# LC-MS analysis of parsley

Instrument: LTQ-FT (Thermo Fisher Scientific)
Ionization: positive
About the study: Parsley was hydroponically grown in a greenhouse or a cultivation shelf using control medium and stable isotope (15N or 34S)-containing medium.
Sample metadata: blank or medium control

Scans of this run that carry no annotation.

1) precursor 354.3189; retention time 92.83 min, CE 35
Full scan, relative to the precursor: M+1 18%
[338.303, 13]|[337.346, 34]|[336.257, 829]|[331.189, 302]|[326.158, 26]|[318.301, 14]|[313.192, 999]|[295.080, 69]|[238.145, 11]|[214.025, 12]|[210.259, 10]|[129.021, 12]|[111.114, 19]

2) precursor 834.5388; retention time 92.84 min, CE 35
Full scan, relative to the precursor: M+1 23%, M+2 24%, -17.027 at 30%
[817.323, 664]|[816.424, 448]|[799.242, 217]|[787.735, 144]|[781.251, 298]|[774.550, 139]|[772.564, 152]|[771.744, 106]|[732.195, 137]|[591.376, 596]|[579.672, 117]|[573.570, 999]|[560.767, 125]|[539.124, 315]|[351.304, 190]|[335.393, 406]|[313.221, 647]|[261.323, 179]

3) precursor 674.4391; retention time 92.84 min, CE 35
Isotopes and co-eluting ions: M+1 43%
[665.502, 176]|[657.188, 999]|[656.132, 753]|[644.630, 264]|[633.361, 178]|[616.752, 492]|[615.832, 541]|[596.107, 178]|[593.663, 257]|[585.204, 180]|[446.673, 180]|[430.465, 259]|[424.071, 190]|[370.114, 193]|[329.340, 199]|[280.312, 203]|[268.212, 225]|[253.005, 190]

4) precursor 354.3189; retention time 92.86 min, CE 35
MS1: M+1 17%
[338.316, 12]|[337.366, 16]|[336.287, 999]|[330.994, 413]|[326.351, 23]|[318.292, 15]|[313.268, 903]|[296.221, 13]|[295.239, 48]|[294.070, 24]|[292.223, 19]|[266.216, 13]|[209.093, 12]|[164.846, 12]|[129.018, 49]|[111.107, 14]

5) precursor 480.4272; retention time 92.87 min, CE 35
[463.265, 683]|[462.352, 999]|[444.799, 410]|[434.152, 160]|[423.292, 297]|[421.956, 176]|[420.275, 706]|[418.294, 292]|[406.953, 276]|[405.303, 157]|[394.070, 543]|[392.263, 499]|[378.721, 152]|[364.320, 249]|[309.195, 192]|[284.901, 211]|[246.017, 169]|[198.042, 180]

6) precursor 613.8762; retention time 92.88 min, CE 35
[596.496, 693]|[595.443, 999]|[577.941, 397]|[576.901, 280]|[553.151, 394]|[551.349, 190]|[539.355, 180]|[521.466, 278]|[495.329, 239]|[483.457, 268]|[481.368, 244]|[455.208, 311]|[439.351, 242]|[425.416, 250]|[381.302, 291]|[351.245, 293]|[307.144, 274]|[295.216, 202]

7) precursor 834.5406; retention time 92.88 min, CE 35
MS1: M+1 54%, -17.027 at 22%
[817.062, 959]|[799.272, 177]|[774.624, 81]|[745.637, 102]|[725.414, 91]|[615.871, 69]|[609.146, 72]|[607.764, 63]|[591.398, 713]|[589.334, 73]|[573.544, 999]|[561.482, 191]|[539.292, 312]|[507.390, 148]|[465.147, 110]|[355.983, 101]|[335.290, 384]|[313.134, 510]

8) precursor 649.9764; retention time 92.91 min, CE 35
[633.082, 155]|[632.324, 371]|[631.481, 999]|[615.395, 140]|[605.028, 240]|[589.566, 562]|[588.401, 206]|[587.305, 118]|[575.486, 191]|[561.316, 140]|[501.328, 204]|[479.335, 149]|[477.307, 218]|[435.286, 147]|[419.306, 132]|[405.328, 125]|[369.170, 125]|[363.147, 130]

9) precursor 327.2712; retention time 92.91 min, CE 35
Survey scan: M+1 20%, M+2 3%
[311.285, 18]|[310.142, 999]|[300.150, 21]|[297.361, 32]|[292.220, 38]|[281.274, 18]|[250.194, 43]|[249.023, 15]|[228.231, 29]|[227.088, 26]|[214.253, 31]|[213.156, 18]|[171.096, 31]|[155.020, 21]|[144.053, 20]|[130.010, 30]|[111.123, 25]|[108.852, 26]

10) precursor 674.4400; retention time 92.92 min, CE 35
[656.396, 999]|[655.431, 504]|[644.198, 424]|[615.735, 516]|[613.514, 261]|[586.595, 180]|[582.346, 369]|[569.720, 185]|[568.447, 242]|[505.066, 333]|[474.142, 171]|[461.848, 239]|[409.059, 187]|[395.068, 219]|[338.305, 170]|[331.802, 250]|[293.221, 279]|[223.056, 211]

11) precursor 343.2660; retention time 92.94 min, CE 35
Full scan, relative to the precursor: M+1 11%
[325.279, 999]|[307.350, 76]|[301.272, 123]|[281.251, 16]|[255.209, 45]|[249.158, 53]|[247.212, 27]|[196.892, 17]|[193.123, 18]|[181.216, 15]|[175.162, 53]|[165.149, 28]|[150.954, 30]|[137.017, 73]|[125.108, 24]|[122.886, 42]|[111.096, 34]|[109.025, 45]

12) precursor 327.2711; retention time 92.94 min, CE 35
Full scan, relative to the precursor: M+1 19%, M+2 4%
[311.182, 39]|[310.216, 999]|[309.112, 42]|[297.178, 51]|[292.296, 60]|[282.242, 45]|[268.278, 18]|[250.224, 58]|[228.180, 68]|[226.871, 23]|[214.173, 28]|[184.980, 22]|[184.006, 19]|[156.168, 16]|[129.968, 25]|[128.926, 20]|[111.986, 17]|[97.092, 33]

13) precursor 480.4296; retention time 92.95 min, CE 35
[463.327, 572]|[462.364, 999]|[436.474, 129]|[435.360, 151]|[423.285, 265]|[422.221, 88]|[421.505, 184]|[420.305, 142]|[419.263, 88]|[418.347, 104]|[406.488, 110]|[399.207, 122]|[392.269, 86]|[391.291, 85]|[379.273, 156]|[365.224, 99]|[353.417, 77]|[277.066, 178]

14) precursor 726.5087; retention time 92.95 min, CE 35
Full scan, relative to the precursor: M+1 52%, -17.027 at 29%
[709.742, 70]|[708.964, 999]|[698.458, 123]|[680.153, 100]|[677.065, 90]|[666.066, 106]|[659.184, 104]|[656.931, 89]|[652.437, 69]|[624.273, 78]|[608.466, 107]|[597.715, 142]|[580.845, 102]|[548.303, 73]|[534.438, 119]|[427.876, 117]|[415.410, 115]|[351.159, 123]

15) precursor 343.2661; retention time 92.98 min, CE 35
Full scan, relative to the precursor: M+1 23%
[325.272, 999]|[324.267, 83]|[307.140, 45]|[301.234, 96]|[282.824, 10]|[255.165, 44]|[249.307, 39]|[237.149, 12]|[211.117, 21]|[175.015, 54]|[161.082, 17]|[151.036, 12]|[137.086, 33]|[123.098, 46]|[111.039, 20]|[109.074, 37]

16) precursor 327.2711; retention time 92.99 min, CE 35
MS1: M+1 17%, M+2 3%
[311.128, 49]|[310.239, 999]|[297.018, 51]|[292.179, 50]|[282.303, 57]|[250.191, 55]|[249.198, 38]|[228.155, 57]|[214.119, 31]|[213.094, 27]|[184.022, 22]|[156.128, 21]|[154.981, 23]|[143.041, 34]|[137.073, 30]|[130.058, 21]|[129.133, 20]|[109.108, 25]

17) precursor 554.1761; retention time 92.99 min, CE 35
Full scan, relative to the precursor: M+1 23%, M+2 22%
[536.321, 999]|[535.288, 821]|[517.162, 297]|[507.429, 199]|[495.356, 497]|[493.933, 323]|[493.229, 610]|[491.283, 472]|[475.666, 347]|[453.471, 197]|[449.335, 254]|[423.419, 306]|[407.341, 243]|[365.381, 451]|[337.285, 236]|[335.281, 284]|[281.298, 189]|[235.254, 271]

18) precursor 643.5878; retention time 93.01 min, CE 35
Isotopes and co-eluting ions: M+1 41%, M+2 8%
[627.199, 999]|[626.342, 937]|[609.056, 320]|[603.327, 230]|[601.541, 204]|[600.723, 200]|[599.421, 219]|[586.302, 172]|[515.919, 302]|[513.535, 193]|[500.392, 193]|[438.257, 295]|[433.218, 216]|[367.242, 215]|[340.945, 264]|[309.067, 148]|[264.785, 188]|[239.203, 201]

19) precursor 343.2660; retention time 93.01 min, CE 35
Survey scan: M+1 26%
[325.157, 999]|[307.288, 68]|[301.182, 125]|[297.057, 20]|[255.092, 76]|[249.207, 47]|[247.234, 17]|[211.086, 22]|[193.186, 18]|[185.043, 19]|[175.055, 37]|[164.957, 27]|[160.933, 20]|[138.899, 24]|[137.075, 36]|[122.966, 67]|[110.988, 26]|[109.101, 66]

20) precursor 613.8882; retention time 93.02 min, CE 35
[596.421, 862]|[595.374, 877]|[577.266, 273]|[559.600, 294]|[555.486, 279]|[553.430, 999]|[525.399, 331]|[481.238, 337]|[437.228, 333]|[425.728, 455]|[407.400, 358]|[399.289, 294]|[393.309, 346]|[369.131, 747]|[367.225, 293]|[364.305, 286]|[325.251, 320]|[297.261, 339]

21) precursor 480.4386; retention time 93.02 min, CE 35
[463.358, 303]|[462.395, 999]|[435.084, 103]|[423.310, 185]|[422.186, 470]|[419.241, 130]|[417.513, 234]|[408.674, 97]|[402.166, 102]|[391.448, 107]|[380.154, 88]|[362.403, 94]|[351.263, 110]|[336.323, 202]|[309.966, 111]|[278.104, 114]|[239.221, 94]|[223.236, 91]

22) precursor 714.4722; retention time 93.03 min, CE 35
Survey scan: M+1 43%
[698.597, 135]|[696.489, 999]|[695.880, 923]|[658.754, 176]|[657.497, 151]|[656.517, 175]|[647.423, 204]|[642.101, 145]|[628.318, 213]|[625.381, 139]|[596.510, 242]|[536.435, 252]|[459.250, 156]|[412.334, 213]|[376.223, 134]|[363.343, 129]|[345.175, 164]|[281.317, 144]

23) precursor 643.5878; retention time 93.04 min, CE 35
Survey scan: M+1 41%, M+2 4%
[627.462, 394]|[626.744, 643]|[626.066, 511]|[608.963, 999]|[595.125, 173]|[591.301, 453]|[586.978, 198]|[584.749, 383]|[580.163, 188]|[573.253, 266]|[547.533, 201]|[535.344, 255]|[453.445, 147]|[365.158, 360]|[311.216, 175]|[282.188, 259]|[266.964, 378]|[234.920, 192]

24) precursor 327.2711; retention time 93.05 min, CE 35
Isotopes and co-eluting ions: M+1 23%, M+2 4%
[311.185, 999]|[301.303, 39]|[297.236, 59]|[293.124, 31]|[283.091, 31]|[255.145, 248]|[252.916, 189]|[250.897, 148]|[228.959, 30]|[197.011, 79]|[182.955, 127]|[181.020, 69]|[176.967, 38]|[174.970, 60]|[137.977, 27]|[136.945, 31]|[130.901, 32]|[111.082, 32]

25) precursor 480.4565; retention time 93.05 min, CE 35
[463.280, 490]|[462.364, 694]|[445.218, 169]|[435.426, 164]|[434.429, 645]|[423.272, 999]|[421.331, 292]|[420.229, 201]|[419.330, 325]|[384.440, 152]|[378.204, 248]|[369.047, 169]|[339.118, 152]|[321.122, 174]|[311.066, 170]|[282.251, 171]|[232.141, 265]|[206.950, 155]

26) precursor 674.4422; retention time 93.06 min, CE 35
[657.595, 818]|[656.742, 999]|[655.923, 621]|[651.305, 271]|[642.356, 247]|[639.424, 205]|[630.375, 447]|[615.533, 373]|[614.472, 340]|[598.232, 380]|[586.609, 240]|[531.233, 539]|[511.256, 228]|[502.467, 227]|[470.407, 547]|[436.499, 324]|[398.206, 258]|[293.253, 238]

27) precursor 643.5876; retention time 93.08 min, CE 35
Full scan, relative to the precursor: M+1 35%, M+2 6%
[625.527, 999]|[611.446, 385]|[607.075, 428]|[597.190, 379]|[594.338, 280]|[569.059, 554]|[551.423, 347]|[541.406, 267]|[469.567, 253]|[461.433, 274]|[458.761, 260]|[439.336, 346]|[415.196, 303]|[395.167, 476]|[385.333, 332]|[381.350, 401]|[339.355, 269]|[337.777, 415]

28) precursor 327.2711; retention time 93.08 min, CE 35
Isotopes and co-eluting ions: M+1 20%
[312.239, 32]|[311.168, 999]|[309.203, 68]|[297.290, 33]|[293.110, 59]|[283.072, 90]|[255.136, 151]|[252.965, 208]|[251.094, 142]|[249.279, 58]|[241.094, 36]|[197.049, 39]|[183.053, 139]|[176.927, 32]|[174.955, 33]|[145.076, 35]|[136.971, 50]|[96.949, 33]

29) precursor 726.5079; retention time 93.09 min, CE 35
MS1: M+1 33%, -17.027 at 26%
[709.244, 342]|[708.521, 587]|[690.927, 144]|[666.581, 155]|[660.536, 85]|[636.666, 155]|[597.481, 999]|[594.812, 113]|[582.490, 250]|[556.045, 101]|[535.547, 105]|[495.328, 95]|[453.217, 96]|[450.510, 90]|[414.065, 88]|[335.284, 150]|[295.256, 122]|[276.906, 94]

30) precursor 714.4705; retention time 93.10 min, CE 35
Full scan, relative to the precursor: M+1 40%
[697.392, 612]|[696.127, 999]|[682.856, 218]|[678.721, 131]|[669.685, 130]|[668.180, 123]|[661.153, 156]|[653.487, 99]|[608.323, 92]|[562.171, 102]|[554.520, 140]|[527.901, 119]|[477.402, 96]|[451.100, 92]|[434.415, 192]|[373.257, 93]|[257.884, 138]|[229.033, 98]

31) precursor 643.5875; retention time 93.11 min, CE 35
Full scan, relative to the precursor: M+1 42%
[625.466, 999]|[609.197, 295]|[608.262, 230]|[599.502, 288]|[593.569, 164]|[586.542, 160]|[585.713, 157]|[555.532, 694]|[497.285, 204]|[487.819, 190]|[441.474, 207]|[427.302, 184]|[413.305, 156]|[383.377, 341]|[355.237, 159]|[325.017, 166]|[278.896, 170]|[241.098, 175]

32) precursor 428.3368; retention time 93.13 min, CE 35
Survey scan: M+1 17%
[419.310, 77]|[411.302, 362]|[410.250, 999]|[396.986, 80]|[393.349, 166]|[392.675, 193]|[382.209, 100]|[379.256, 285]|[365.103, 93]|[354.139, 209]|[353.435, 90]|[311.928, 154]|[280.053, 98]|[255.241, 152]|[254.087, 160]|[250.899, 76]|[181.216, 81]|[165.161, 98]

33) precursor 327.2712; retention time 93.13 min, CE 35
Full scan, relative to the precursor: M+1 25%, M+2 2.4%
[311.217, 999]|[297.204, 92]|[283.256, 67]|[255.103, 132]|[253.018, 108]|[251.028, 103]|[229.095, 50]|[215.089, 49]|[213.084, 27]|[199.225, 31]|[197.028, 60]|[186.878, 29]|[183.018, 75]|[180.996, 37]|[175.014, 54]|[157.051, 27]|[125.145, 27]|[123.094, 32]

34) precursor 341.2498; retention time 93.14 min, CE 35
[323.255, 999]|[305.182, 75]|[299.952, 31]|[295.177, 58]|[281.325, 37]|[256.978, 35]|[253.220, 71]|[247.244, 94]|[235.105, 44]|[226.961, 32]|[209.109, 97]|[183.120, 81]|[173.040, 53]|[169.146, 33]|[159.067, 33]|[142.924, 50]|[135.035, 49]|[121.018, 75]

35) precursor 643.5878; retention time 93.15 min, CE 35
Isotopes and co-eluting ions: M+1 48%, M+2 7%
[625.405, 999]|[607.386, 163]|[567.268, 113]|[529.328, 226]|[497.448, 165]|[485.212, 203]|[469.331, 145]|[429.345, 124]|[426.201, 170]|[425.250, 116]|[411.161, 208]|[380.851, 129]|[368.980, 151]|[363.401, 132]|[353.345, 113]|[325.401, 115]|[307.336, 145]|[226.937, 132]

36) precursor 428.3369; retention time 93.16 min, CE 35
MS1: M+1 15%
[411.395, 89]|[410.289, 999]|[393.186, 109]|[385.213, 68]|[379.281, 93]|[368.093, 77]|[365.004, 71]|[361.143, 60]|[354.053, 145]|[339.400, 80]|[323.128, 85]|[316.187, 77]|[315.123, 60]|[312.098, 76]|[268.024, 58]|[262.278, 72]|[254.979, 61]|[181.044, 96]

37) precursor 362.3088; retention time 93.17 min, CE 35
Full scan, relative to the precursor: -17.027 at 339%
[354.131, 117]|[345.047, 506]|[344.155, 999]|[341.373, 65]|[331.204, 81]|[329.876, 67]|[321.295, 130]|[316.204, 161]|[313.031, 164]|[309.379, 102]|[305.359, 90]|[274.142, 97]|[270.976, 66]|[255.143, 126]|[249.174, 60]|[187.207, 54]|[183.137, 111]|[169.181, 140]

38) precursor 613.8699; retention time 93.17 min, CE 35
[596.456, 999]|[595.280, 712]|[577.415, 402]|[567.441, 330]|[553.299, 469]|[539.053, 285]|[483.385, 224]|[469.104, 366]|[453.057, 309]|[441.200, 613]|[381.244, 356]|[363.312, 290]|[351.111, 308]|[337.244, 249]|[325.202, 325]|[313.261, 375]|[267.227, 255]|[221.039, 264]

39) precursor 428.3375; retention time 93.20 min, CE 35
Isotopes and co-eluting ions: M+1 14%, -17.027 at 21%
[419.334, 147]|[411.481, 126]|[410.401, 999]|[409.231, 93]|[397.723, 152]|[392.131, 102]|[382.390, 140]|[379.306, 194]|[368.260, 167]|[365.230, 69]|[353.307, 76]|[336.374, 70]|[323.060, 63]|[316.067, 110]|[308.345, 65]|[284.039, 69]|[268.933, 90]|[135.155, 58]

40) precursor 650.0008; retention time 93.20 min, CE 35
[632.477, 330]|[631.377, 999]|[613.585, 245]|[591.469, 230]|[589.517, 831]|[575.600, 398]|[562.649, 158]|[561.302, 299]|[551.906, 324]|[532.465, 160]|[531.708, 354]|[518.711, 208]|[517.345, 394]|[491.526, 254]|[443.315, 169]|[408.351, 167]|[393.256, 214]|[385.413, 224]

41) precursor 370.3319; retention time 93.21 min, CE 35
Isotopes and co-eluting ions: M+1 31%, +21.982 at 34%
[353.246, 109]|[352.182, 999]|[335.862, 47]|[334.958, 22]|[327.207, 15]|[323.944, 30]|[314.158, 35]|[310.357, 25]|[296.186, 26]|[273.133, 25]|[268.213, 55]|[256.266, 23]|[227.901, 67]|[226.177, 19]|[221.278, 16]|[210.099, 20]|[197.192, 25]|[190.926, 16]

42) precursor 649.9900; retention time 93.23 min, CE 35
[632.521, 408]|[631.370, 999]|[617.049, 125]|[605.466, 161]|[591.442, 233]|[590.515, 127]|[589.508, 606]|[588.851, 228]|[561.489, 115]|[547.206, 248]|[528.933, 169]|[517.655, 181]|[491.372, 120]|[447.321, 138]|[405.418, 186]|[401.337, 153]|[387.178, 133]|[363.299, 131]

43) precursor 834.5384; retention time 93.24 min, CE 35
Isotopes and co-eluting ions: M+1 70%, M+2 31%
[817.487, 633]|[816.835, 549]|[804.417, 95]|[799.393, 740]|[781.415, 90]|[745.390, 241]|[591.530, 490]|[590.892, 238]|[587.074, 91]|[573.517, 855]|[567.744, 84]|[561.200, 323]|[545.089, 85]|[539.320, 281]|[534.200, 122]|[335.304, 606]|[313.349, 999]|[261.246, 146]

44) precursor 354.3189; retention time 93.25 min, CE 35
[337.330, 16]|[336.273, 999]|[331.123, 302]|[318.285, 25]|[313.288, 779]|[296.269, 11]|[295.298, 61]|[292.174, 10]|[266.108, 13]|[260.030, 11]|[236.121, 11]|[129.080, 15]

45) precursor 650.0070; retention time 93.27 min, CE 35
[632.526, 386]|[631.427, 999]|[606.519, 158]|[605.397, 144]|[603.246, 161]|[593.473, 120]|[589.364, 790]|[575.428, 209]|[561.407, 125]|[557.549, 161]|[545.432, 151]|[489.222, 158]|[427.105, 118]|[417.327, 140]|[407.336, 123]|[405.312, 141]|[363.226, 155]|[295.247, 148]

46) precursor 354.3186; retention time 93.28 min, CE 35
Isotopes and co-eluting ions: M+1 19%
[337.411, 14]|[336.245, 999]|[331.159, 268]|[318.244, 24]|[313.210, 667]|[310.236, 13]|[308.030, 15]|[296.236, 20]|[295.248, 45]|[284.033, 14]|[278.241, 27]|[267.018, 11]|[266.052, 17]|[260.305, 19]|[242.038, 17]|[128.918, 21]|[111.079, 12]

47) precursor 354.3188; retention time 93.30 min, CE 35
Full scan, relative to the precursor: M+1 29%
[336.338, 999]|[331.061, 312]|[326.687, 34]|[318.106, 28]|[313.293, 933]|[310.358, 17]|[296.230, 20]|[295.248, 77]|[291.822, 14]|[268.184, 14]|[266.969, 11]|[266.230, 34]|[111.064, 21]

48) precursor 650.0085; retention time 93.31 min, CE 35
[632.542, 405]|[631.432, 999]|[592.676, 162]|[591.594, 423]|[590.657, 184]|[589.502, 540]|[588.461, 169]|[587.501, 248]|[575.312, 163]|[561.297, 161]|[535.263, 174]|[519.414, 231]|[465.287, 145]|[461.238, 177]|[459.214, 247]|[450.095, 144]|[443.054, 184]|[419.173, 252]

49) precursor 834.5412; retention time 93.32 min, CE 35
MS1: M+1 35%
[817.299, 746]|[799.205, 435]|[781.414, 160]|[774.590, 122]|[744.797, 83]|[710.525, 68]|[681.750, 69]|[657.467, 51]|[591.314, 999]|[573.423, 706]|[561.335, 316]|[539.394, 245]|[523.264, 87]|[494.272, 52]|[389.460, 49]|[335.293, 277]|[313.311, 265]|[261.312, 111]

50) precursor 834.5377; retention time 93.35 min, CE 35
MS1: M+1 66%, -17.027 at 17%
[817.214, 999]|[816.434, 121]|[799.370, 278]|[781.497, 107]|[763.594, 87]|[746.678, 87]|[734.469, 104]|[660.631, 131]|[608.097, 91]|[591.398, 583]|[573.469, 689]|[561.235, 245]|[539.175, 221]|[532.335, 66]|[515.260, 69]|[487.373, 63]|[335.253, 187]|[261.235, 67]

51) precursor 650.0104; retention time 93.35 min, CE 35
[632.694, 374]|[631.450, 999]|[622.602, 110]|[613.528, 239]|[605.849, 149]|[603.593, 116]|[591.425, 379]|[589.456, 410]|[576.502, 131]|[561.338, 223]|[531.516, 278]|[517.358, 197]|[503.149, 122]|[491.397, 229]|[477.392, 226]|[421.186, 153]|[395.348, 124]|[393.176, 112]

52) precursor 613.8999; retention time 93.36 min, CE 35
[596.420, 365]|[595.393, 999]|[581.391, 376]|[577.507, 453]|[568.243, 305]|[555.459, 283]|[554.483, 401]|[553.419, 400]|[551.360, 358]|[539.336, 417]|[526.493, 256]|[525.274, 329]|[509.113, 310]|[425.377, 523]|[383.321, 295]|[367.452, 283]|[311.346, 284]|[266.927, 253]

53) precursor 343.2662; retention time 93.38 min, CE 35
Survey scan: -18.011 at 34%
[325.252, 999]|[307.318, 61]|[301.962, 43]|[301.226, 108]|[283.017, 19]|[254.975, 70]|[249.083, 41]|[247.251, 16]|[211.069, 24]|[193.064, 27]|[185.156, 15]|[183.083, 24]|[181.090, 15]|[174.966, 45]|[137.132, 51]|[123.071, 85]|[111.115, 23]|[109.064, 32]

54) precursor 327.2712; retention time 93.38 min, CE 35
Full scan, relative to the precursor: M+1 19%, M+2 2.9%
[310.922, 19]|[310.177, 999]|[300.307, 21]|[297.263, 51]|[292.355, 49]|[282.206, 52]|[250.222, 36]|[249.234, 27]|[228.233, 43]|[214.233, 43]|[213.083, 36]|[200.064, 19]|[170.099, 23]|[145.997, 17]|[144.054, 16]|[142.973, 22]|[130.022, 21]|[109.996, 17]

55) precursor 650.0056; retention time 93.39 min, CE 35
[632.539, 203]|[631.473, 999]|[603.651, 188]|[589.439, 320]|[587.558, 104]|[576.225, 129]|[575.074, 229]|[561.407, 119]|[535.380, 151]|[533.391, 111]|[511.552, 95]|[501.219, 105]|[490.906, 132]|[477.491, 108]|[449.667, 99]|[417.217, 130]|[405.303, 113]|[311.085, 129]

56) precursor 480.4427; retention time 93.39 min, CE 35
[463.290, 688]|[462.367, 784]|[448.338, 342]|[436.256, 417]|[423.222, 460]|[422.284, 999]|[420.325, 965]|[417.438, 239]|[404.325, 473]|[393.393, 616]|[378.258, 416]|[374.198, 192]|[279.181, 227]|[258.971, 343]|[240.127, 275]|[229.187, 199]|[205.925, 191]|[160.051, 312]

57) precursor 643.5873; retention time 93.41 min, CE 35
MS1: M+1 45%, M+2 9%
[626.648, 999]|[611.342, 81]|[608.639, 364]|[599.628, 79]|[595.394, 159]|[590.476, 73]|[586.349, 107]|[583.356, 99]|[573.427, 94]|[524.584, 95]|[498.543, 75]|[468.957, 112]|[422.234, 127]|[418.920, 75]|[407.195, 151]|[402.111, 76]|[357.209, 147]|[325.306, 83]

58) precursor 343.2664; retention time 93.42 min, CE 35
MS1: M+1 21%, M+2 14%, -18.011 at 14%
[326.233, 25]|[325.240, 999]|[313.384, 16]|[307.111, 52]|[301.262, 77]|[269.172, 22]|[255.197, 27]|[249.046, 15]|[247.181, 17]|[211.092, 29]|[193.154, 27]|[179.008, 16]|[175.091, 43]|[161.067, 14]|[136.945, 16]|[133.999, 13]|[123.079, 64]|[109.038, 35]

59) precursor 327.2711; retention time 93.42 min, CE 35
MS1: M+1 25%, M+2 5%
[311.142, 20]|[310.148, 999]|[300.303, 23]|[297.191, 26]|[292.262, 55]|[282.139, 45]|[268.136, 23]|[250.311, 25]|[228.172, 37]|[216.258, 18]|[214.179, 47]|[213.114, 23]|[170.018, 19]|[143.053, 19]|[141.048, 21]|[128.939, 42]|[123.022, 15]|[111.972, 27]

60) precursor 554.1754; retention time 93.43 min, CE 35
[537.467, 174]|[536.294, 451]|[535.250, 999]|[517.620, 142]|[495.574, 138]|[494.521, 282]|[493.516, 214]|[491.460, 196]|[479.067, 162]|[465.263, 326]|[439.391, 123]|[435.353, 134]|[421.493, 197]|[393.209, 295]|[381.333, 155]|[365.276, 158]|[321.348, 162]|[307.345, 168]
